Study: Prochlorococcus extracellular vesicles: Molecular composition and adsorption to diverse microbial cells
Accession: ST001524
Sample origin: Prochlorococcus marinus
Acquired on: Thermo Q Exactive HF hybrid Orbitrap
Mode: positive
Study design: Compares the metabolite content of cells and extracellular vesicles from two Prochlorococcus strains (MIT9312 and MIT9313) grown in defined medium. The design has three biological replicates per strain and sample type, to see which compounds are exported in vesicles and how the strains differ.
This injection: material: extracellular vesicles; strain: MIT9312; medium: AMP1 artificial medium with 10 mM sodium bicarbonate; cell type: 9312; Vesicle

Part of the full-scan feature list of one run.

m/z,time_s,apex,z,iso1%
838.717,1448,4.8e5,-,-
874.745,1448,4.6e5,-,-
672.804,1448,4.0e5,-,-
743.795,1448,3.8e5,-,-
504.838,1449,5.8e5,-,-
504.812,1449,5.4e5,-,-
712.824,1449,5.1e5,-,-
847.786,1449,5.0e5,-,-
860.697,1449,4.5e5,-,-
560.799,1449,2.8e5,-,-
882.735,1449,2.6e5,-,-
814.723,1450,6.0e5,-,-
588.821,1450,3.7e5,-,-
768.698,1451,5.5e5,-,-
520.786,1451,5.2e5,-,-
750.778,1451,4.0e5,-,-
834.763,1451,3.3e5,-,-
202.922,1451,2.9e5,-,-
830.698,1451,2.7e5,-,-
187.945,1451,2.6e5,-,-
520.811,1452,5.9e5,-,-
480.819,1452,5.7e5,-,-
746.720,1452,5.5e5,-,-
828.636,1452,5.0e5,-,-
226.911,1452,4.9e5,-,-
252.908,1452,4.6e5,-,-
270.900,1452,4.4e5,-,-
682.768,1452,4.3e5,-,-
728.796,1452,4.2e5,-,-
746.685,1452,4.1e5,-,-
688.777,1452,4.1e5,-,-
790.680,1452,4.0e5,-,-
602.732,1452,3.7e5,-,-
808.714,1452,3.5e5,-,-
852.678,1452,3.3e5,-,-
626.777,1452,3.3e5,-,-
766.751,1452,3.2e5,-,-
874.663,1452,3.1e5,-,-
440.824,1452,2.6e5,-,-
806.739,1452,2.6e5,-,-
